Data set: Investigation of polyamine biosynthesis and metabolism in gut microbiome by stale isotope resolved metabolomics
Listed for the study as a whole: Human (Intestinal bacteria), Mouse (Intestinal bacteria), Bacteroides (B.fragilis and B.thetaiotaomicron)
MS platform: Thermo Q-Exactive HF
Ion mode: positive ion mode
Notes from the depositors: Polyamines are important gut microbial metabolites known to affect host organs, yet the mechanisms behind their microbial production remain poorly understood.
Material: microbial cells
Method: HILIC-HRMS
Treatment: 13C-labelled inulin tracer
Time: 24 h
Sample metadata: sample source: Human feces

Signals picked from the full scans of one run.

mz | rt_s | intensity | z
119.1067 | 986 | 2.1e5 | -
83.0609 | 986 | 2.0e5 | -
117.0911 | 986 | 1.9e5 | -
137.1323 | 986 | 1.7e5 | -
75.0640 | 986 | 1.6e5 | -
86.0969 | 986 | 1.4e5 | -
97.0652 | 986 | 1.3e5 | -
73.0655 | 989 | 1.3e6 | -
136.0214 | 989 | 1.4e6 | -
104.0708 | 989 | 7.2e5 | -
130.0974 | 989 | 3.9e5 | -
136.0214 | 990 | 1.1e6 | -
74.0971 | 993 | 2.1e6 | -
137.1323 | 993 | 1.3e5 | -
130.0974 | 995 | 3.1e5 | -
73.0655 | 995 | 1.9e6 | -
136.0214 | 998 | 1.3e6 | -
104.0708 | 998 | 5.8e5 | -
101.0601 | 998 | 7.3e5 | -
88.0762 | 998 | 4.7e5 | 1
145.1221 | 998 | 3.8e5 | -
60.0452 | 999 | 8.4e5 | -
130.0974 | 999 | 3.0e5 | -
130.0974 | 1001 | 2.2e5 | -
74.0971 | 1004 | 2.1e6 | -
73.0655 | 1004 | 1.1e6 | -
74.0971 | 1006 | 2.2e6 | -
74.0607 | 1007 | 1.9e6 | -
104.0708 | 1007 | 5.3e5 | -
136.0214 | 1008 | 1.3e6 | -
136.0214 | 1009 | 1.3e6 | -
73.0655 | 1010 | 2.1e6 | -
60.0452 | 1010 | 8.9e5 | -
104.0708 | 1010 | 7.9e5 | -
130.0974 | 1010 | 2.4e5 | -
136.0214 | 1012 | 1.5e6 | -
146.1650 | 1012 | 6.0e5 | -
73.0654 | 1014 | 2.1e6 | -
102.0917 | 1014 | 5.8e5 | -
146.1650 | 1014 | 5.1e5 | -
104.0708 | 1015 | 9.3e5 | -
84.0813 | 1015 | 3.1e5 | -
102.1315 | 1015 | 2.9e5 | -
80.0500 | 1018 | 1.6e6 | -
136.0214 | 1019 | 1.7e6 | -
139.1116 | 1019 | 8.4e5 | -
146.1650 | 1019 | 6.3e5 | -
145.1221 | 1019 | 4.7e5 | 1
149.9773 | 1019 | 4.6e5 | -
122.0812 | 1019 | 4.4e5 | -
143.1065 | 1019 | 3.7e5 | -
127.1117 | 1019 | 2.8e5 | -
116.0166 | 1019 | 2.6e5 | -
130.0974 | 1019 | 2.3e5 | -
137.0595 | 1019 | 2.0e5 | -
137.1323 | 1019 | 1.7e5 | -
129.0910 | 1019 | 1.6e5 | -
145.1082 | 1019 | 1.5e5 | -
60.0452 | 1019 | 8.9e5 | -
101.0601 | 1019 | 8.6e5 | -
87.0445 | 1019 | 2.5e5 | -
135.1015 | 1019 | 1.8e5 | -
145.1082 | 1022 | 1.4e5 | -
101.0601 | 1024 | 3.9e5 | -
136.0214 | 1026 | 1.5e6 | -
101.0601 | 1026 | 7.3e5 | -
104.0709 | 1026 | 7.2e5 | 1
102.1245 | 1029 | 1.7e5 | -
145.1082 | 1030 | 1.3e5 | -
74.0607 | 1031 | 1.7e6 | -
104.0708 | 1032 | 6.5e5 | -
60.0452 | 1033 | 7.8e5 | -
136.0214 | 1034 | 1.3e6 | -
104.0708 | 1034 | 5.7e5 | -
74.0971 | 1036 | 2.0e6 | -
130.0974 | 1037 | 2.6e5 | -
104.0708 | 1037 | 7.2e5 | -
101.0601 | 1037 | 6.0e5 | -
60.0452 | 1040 | 8.0e5 | 1
74.0971 | 1041 | 1.9e6 | -
130.0974 | 1041 | 2.7e5 | -
136.0214 | 1041 | 1.3e6 | -
60.0452 | 1043 | 5.2e5 | -
74.0607 | 1044 | 2.1e6 | -
73.0655 | 1044 | 2.0e6 | -
80.0501 | 1044 | 1.9e6 | -
101.0601 | 1044 | 6.5e5 | -
130.0974 | 1044 | 2.8e5 | -
136.0214 | 1045 | 1.1e6 | -
104.0708 | 1046 | 7.2e5 | -
101.0601 | 1046 | 7.0e5 | -
88.0762 | 1046 | 5.0e5 | 1
145.1222 | 1046 | 3.9e5 | -
372.1006 | 1046 | 2.8e5 | -
373.0971 | 1046 | 1.9e5 | -
136.0214 | 1048 | 1.4e6 | -
146.1650 | 1048 | 5.6e5 | -
143.1065 | 1048 | 3.5e5 | 1
122.0812 | 1048 | 3.3e5 | -
60.0452 | 1048 | 7.6e5 | -
101.0601 | 1048 | 6.4e5 | -
130.0974 | 1049 | 3.4e5 | -
146.1650 | 1049 | 5.5e5 | -
136.0215 | 1050 | 1.4e6 | -
60.0452 | 1051 | 5.1e5 | -
104.0708 | 1051 | 5.0e5 | -
74.0970 | 1054 | 2.1e6 | -
73.0655 | 1054 | 1.8e6 | -
136.0214 | 1055 | 1.3e6 | -
88.0761 | 1055 | 4.1e5 | -
80.0501 | 1056 | 2.1e6 | -
104.0708 | 1056 | 6.9e5 | -
101.0601 | 1056 | 6.5e5 | -
122.0812 | 1056 | 3.4e5 | -
130.0974 | 1058 | 2.2e5 | -
136.0214 | 1059 | 1.2e6 | -
102.0917 | 1059 | 6.9e5 | -
88.0762 | 1059 | 5.1e5 | -
103.1232 | 1059 | 1.8e5 | -
60.0452 | 1060 | 9.7e5 | 1
101.0601 | 1060 | 7.6e5 | 1
104.0708 | 1060 | 7.2e5 | -
145.1221 | 1060 | 3.8e5 | -
122.0812 | 1060 | 3.5e5 | -
79.0218 | 1060 | 3.3e5 | -
87.0445 | 1060 | 2.4e5 | -
72.0815 | 1060 | 2.0e5 | -
73.0655 | 1063 | 2.1e6 | -
60.0452 | 1063 | 8.2e5 | -
101.0601 | 1063 | 6.3e5 | -
102.0917 | 1063 | 5.8e5 | -
136.0214 | 1064 | 1.3e6 | -
88.0762 | 1064 | 4.5e5 | -
60.0452 | 1064 | 8.0e5 | -
136.0214 | 1066 | 1.1e6 | -
101.0601 | 1067 | 5.1e5 | -
80.0501 | 1068 | 1.8e6 | -
60.0452 | 1068 | 6.6e5 | -
104.0708 | 1068 | 5.5e5 | -
122.0812 | 1068 | 2.9e5 | -
101.0601 | 1069 | 4.8e5 | -
136.0214 | 1069 | 1.3e6 | -
73.0655 | 1070 | 1.8e6 | -
104.0709 | 1070 | 5.7e5 | -
145.1222 | 1070 | 3.8e5 | 1
72.0815 | 1070 | 1.8e5 | -
101.0601 | 1070 | 5.6e5 | -
102.1245 | 1070 | 1.7e5 | -
101.0601 | 1072 | 4.6e5 | -
136.0214 | 1072 | 9.5e5 | -
60.0452 | 1072 | 5.8e5 | -
104.0708 | 1072 | 4.9e5 | -
136.0215 | 1074 | 1.0e6 | -
101.0601 | 1074 | 4.9e5 | -
104.0709 | 1075 | 4.9e5 | -
104.0708 | 1079 | 4.4e5 | -
136.0215 | 1079 | 1.1e6 | -
104.0709 | 1080 | 4.7e5 | -
130.0975 | 1081 | 1.4e5 | -
101.0601 | 1081 | 7.9e5 | -
60.0452 | 1081 | 7.8e5 | -
104.0709 | 1081 | 7.3e5 | 1
88.0762 | 1081 | 5.0e5 | 1
72.0815 | 1081 | 2.1e5 | -
136.0215 | 1083 | 1.1e6 | -
101.0601 | 1085 | 6.4e5 | -
73.0655 | 1086 | 1.5e6 | -
101.0601 | 1086 | 5.0e5 | -
73.0655 | 1090 | 2.0e6 | -
60.0452 | 1090 | 7.3e5 | -
104.0708 | 1090 | 5.9e5 | -
102.1247 | 1090 | 1.4e5 | -
73.0655 | 1092 | 1.9e6 | -
136.0214 | 1092 | 1.3e6 | -
88.0762 | 1092 | 4.0e5 | -
145.1222 | 1092 | 3.6e5 | 1
74.0607 | 1094 | 1.9e6 | -
102.1246 | 1094 | 1.3e5 | -
104.0708 | 1095 | 5.4e5 | -
80.0501 | 1096 | 1.9e6 | -
146.1650 | 1096 | 6.3e5 | -
104.0709 | 1096 | 6.0e5 | -
122.0812 | 1096 | 3.5e5 | -
72.0815 | 1096 | 2.3e5 | -
257.1528 | 1096 | 1.4e5 | -
136.0215 | 1096 | 1.3e6 | -
60.0452 | 1096 | 7.8e5 | 1
73.0655 | 1098 | 2.0e6 | -
136.0214 | 1098 | 1.1e6 | -
101.0601 | 1098 | 6.6e5 | -
104.0708 | 1098 | 6.3e5 | -
101.0600 | 1100 | 5.1e5 | -
102.1244 | 1101 | 1.9e5 | -
101.0601 | 1101 | 5.5e5 | -
101.0601 | 1104 | 5.0e5 | -
72.0814 | 1104 | 2.1e5 | -
104.0708 | 1105 | 6.6e5 | -
102.1315 | 1105 | 2.2e5 | -
102.1245 | 1105 | 2.0e5 | -
136.0214 | 1106 | 1.1e6 | -
101.0601 | 1106 | 4.4e5 | -
74.0607 | 1107 | 2.0e6 | -
60.0452 | 1107 | 5.7e5 | -
136.0214 | 1108 | 9.9e5 | -
136.0214 | 1110 | 8.6e5 | -
101.0601 | 1111 | 7.7e5 | -
104.0708 | 1111 | 5.7e5 | -
145.1221 | 1111 | 3.7e5 | -
74.0607 | 1112 | 2.0e6 | -
73.0654 | 1113 | 2.0e6 | -
80.0500 | 1113 | 2.1e6 | -
136.0214 | 1113 | 1.2e6 | -
60.0452 | 1113 | 7.8e5 | -
88.0762 | 1113 | 4.5e5 | 1
102.1245 | 1113 | 1.6e5 | -
73.0655 | 1116 | 1.5e6 | -
136.0214 | 1117 | 1.3e6 | -
104.0708 | 1118 | 5.4e5 | -
146.1650 | 1121 | 6.8e5 | -
80.0500 | 1123 | 1.9e6 | -
101.0601 | 1123 | 7.0e5 | -
146.1653 | 1124 | 4.5e5 | -
104.0708 | 1125 | 4.8e5 | -
136.0214 | 1126 | 1.5e6 | -
144.0654 | 1126 | 1.9e5 | -
73.0655 | 1128 | 1.9e6 | -
136.0215 | 1128 | 1.3e6 | -
101.0601 | 1128 | 6.0e5 | -
145.1222 | 1128 | 3.8e5 | -
122.0812 | 1128 | 3.4e5 | -
136.0214 | 1129 | 1.1e6 | -
74.0971 | 1130 | 1.7e6 | -
60.0452 | 1132 | 5.3e5 | -
104.0708 | 1132 | 4.2e5 | -
74.0608 | 1133 | 1.7e6 | -
101.0601 | 1133 | 4.5e5 | -
136.0214 | 1134 | 1.3e6 | -
101.0601 | 1135 | 4.5e5 | -
136.0214 | 1136 | 1.2e6 | -
167.0553 | 1136 | 1.4e5 | -
101.0601 | 1137 | 6.4e5 | -
102.1247 | 1137 | 1.3e5 | -
73.0655 | 1139 | 1.7e6 | -
104.0708 | 1139 | 5.4e5 | -
136.0214 | 1139 | 1.2e6 | -
145.1221 | 1139 | 3.6e5 | -
102.1242 | 1140 | 1.3e5 | -
73.0655 | 1144 | 2.0e6 | -
80.0501 | 1144 | 1.9e6 | -
60.0452 | 1144 | 6.9e5 | -
136.0214 | 1144 | 1.6e6 | -
127.1117 | 1144 | 2.8e5 | -
146.1650 | 1145 | 8.4e5 | -
153.1272 | 1145 | 6.7e5 | 1
160.1717 | 1145 | 1.7e5 | -
117.0911 | 1145 | 1.4e5 | -
101.0601 | 1146 | 8.1e5 | 1
104.0708 | 1146 | 6.4e5 | -
145.1222 | 1146 | 4.2e5 | -
143.1065 | 1146 | 4.0e5 | -
72.0815 | 1146 | 3.7e5 | -
87.0445 | 1146 | 2.5e5 | -
135.1015 | 1146 | 1.8e5 | -
104.0708 | 1148 | 4.4e5 | -
136.0214 | 1149 | 1.1e6 | -
60.0453 | 1149 | 5.1e5 | -
73.0655 | 1151 | 1.5e6 | -
101.0601 | 1151 | 5.3e5 | -
145.1222 | 1151 | 3.1e5 | -
104.0708 | 1151 | 4.2e5 | -
136.0214 | 1153 | 9.5e5 | -
136.0214 | 1154 | 1.3e6 | -
101.0601 | 1154 | 5.9e5 | -
145.1222 | 1154 | 3.5e5 | -
104.0709 | 1155 | 4.7e5 | -
74.0970 | 1155 | 1.6e6 | -
80.0500 | 1157 | 1.7e6 | -
73.0655 | 1157 | 1.7e6 | -
60.0452 | 1157 | 7.2e5 | -
104.0708 | 1157 | 5.0e5 | -
73.0655 | 1159 | 1.8e6 | -
136.0214 | 1159 | 1.3e6 | -
136.0214 | 1161 | 1.6e6 | -
60.0452 | 1161 | 9.0e5 | -
101.0600 | 1161 | 8.9e5 | -
104.0708 | 1161 | 7.2e5 | 1
88.0762 | 1161 | 5.6e5 | 1
72.0815 | 1161 | 5.4e5 | -
145.1221 | 1161 | 4.9e5 | 1
79.0218 | 1161 | 3.6e5 | -
116.0166 | 1161 | 2.4e5 | -
144.0654 | 1161 | 1.8e5 | -
83.0609 | 1161 | 1.8e5 | -
117.0911 | 1161 | 1.5e5 | -
97.0652 | 1161 | 1.4e5 | -
102.1004 | 1161 | 1.3e5 | -
86.0605 | 1161 | 1.3e5 | -
74.0971 | 1163 | 2.0e6 | -
60.0452 | 1164 | 7.3e5 | -
101.0601 | 1164 | 6.1e5 | -
104.0708 | 1164 | 4.9e5 | -
136.0214 | 1165 | 1.2e6 | -
371.1007 | 1165 | 9.9e5 | -
316.0878 | 1165 | 1.4e5 | -
104.0708 | 1166 | 4.1e5 | -
73.0655 | 1167 | 1.5e6 | -
136.0214 | 1167 | 1.0e6 | -
60.0452 | 1167 | 6.4e5 | -
72.0815 | 1167 | 3.7e5 | -
102.1245 | 1168 | 1.4e5 | -
74.0606 | 1168 | 1.7e6 | -
147.1684 | 1169 | 1.3e5 | -
136.0214 | 1169 | 1.0e6 | -
88.0762 | 1169 | 3.3e5 | -
101.0601 | 1170 | 5.0e5 | -
104.0708 | 1173 | 4.4e5 | -
73.0655 | 1173 | 1.9e6 | -
80.0501 | 1173 | 1.8e6 | -
136.0214 | 1173 | 1.1e6 | -
60.0452 | 1173 | 6.6e5 | -
101.0601 | 1173 | 5.7e5 | -
89.1078 | 1173 | 4.2e5 | -
145.1222 | 1173 | 3.0e5 | -
142.9479 | 1173 | 1.3e5 | -
101.0601 | 1177 | 6.1e5 | -
89.1078 | 1177 | 4.8e5 | -
136.0214 | 1177 | 1.2e6 | -
144.0654 | 1178 | 1.3e5 | -
74.0970 | 1180 | 1.4e6 | -
74.0971 | 1180 | 1.9e6 | -
74.0607 | 1180 | 1.6e6 | -
89.1078 | 1180 | 6.3e5 | -
144.0654 | 1180 | 1.4e5 | -
146.1650 | 1181 | 1.6e6 | 1
148.1717 | 1181 | 1.1e6 | 1
158.1650 | 1181 | 5.9e5 | -
88.0762 | 1181 | 4.9e5 | 1
103.1313 | 1181 | 2.2e6 | -
133.0858 | 1181 | 2.0e6 | 1
136.0214 | 1181 | 1.4e6 | -
60.0452 | 1181 | 1.0e6 | 1
72.0815 | 1181 | 8.6e5 | -
139.1116 | 1181 | 8.3e5 | -
104.0708 | 1181 | 5.1e5 | -
145.1222 | 1181 | 4.3e5 | -
79.0218 | 1181 | 3.2e5 | -
143.1065 | 1181 | 3.2e5 | 1
99.0808 | 1181 | 3.1e5 | -
87.0445 | 1181 | 2.6e5 | -
388.1272 | 1181 | 2.4e5 | -
116.0166 | 1181 | 2.1e5 | -
119.1067 | 1181 | 2.0e5 | -
83.0609 | 1181 | 1.4e5 | -
170.1537 | 1181 | 1.3e5 | -
62.9825 | 1182 | 5.5e5 | -
136.0214 | 1183 | 1.2e6 | -
62.9825 | 1184 | 8.0e5 | -
60.0452 | 1184 | 5.9e5 | -
74.0607 | 1185 | 1.7e6 | -
62.9825 | 1187 | 1.6e6 | -
72.0815 | 1187 | 8.8e5 | -
89.1078 | 1187 | 8.1e5 | 1
64.0165 | 1187 | 3.4e5 | -
136.0214 | 1187 | 1.3e6 | -
89.1078 | 1187 | 5.8e5 | 1
73.0655 | 1188 | 1.8e6 | -
60.0452 | 1188 | 6.9e5 | -
145.1222 | 1188 | 3.3e5 | -
128.9484 | 1190 | 1.3e5 | -
74.0607 | 1192 | 1.5e6 | -
136.0214 | 1192 | 9.1e5 | -
64.0165 | 1192 | 5.9e5 | -
60.0452 | 1193 | 6.7e5 | -
72.0815 | 1193 | 8.9e5 | -
89.1078 | 1193 | 7.1e5 | -
106.9718 | 1193 | 5.0e5 | -
128.9483 | 1193 | 2.4e5 | -
80.0501 | 1194 | 2.1e6 | -
73.0655 | 1194 | 1.7e6 | -
146.1650 | 1194 | 1.4e6 | -
64.0165 | 1194 | 1.3e6 | -
145.1222 | 1194 | 3.9e5 | -
234.0767 | 1194 | 3.7e5 | -
128.9484 | 1194 | 3.6e5 | -
144.0653 | 1194 | 2.0e5 | -
74.0607 | 1195 | 1.6e6 | -
64.0165 | 1196 | 1.5e6 | -
60.0452 | 1196 | 8.2e5 | -
72.0815 | 1196 | 8.1e5 | -
106.9718 | 1196 | 6.5e5 | -
102.1245 | 1196 | 2.2e5 | -
301.1406 | 1197 | 4.2e5 | 1
297.2396 | 1197 | 2.7e5 | -
612.8378 | 1197 | 1.4e5 | -
252.9280 | 1198 | 1.6e6 | 1
136.0214 | 1198 | 1.6e6 | -
139.1116 | 1198 | 8.5e5 | -
212.9355 | 1198 | 6.3e5 | -
283.2240 | 1198 | 2.1e5 | -
358.9179 | 1198 | 4.0e5 | -
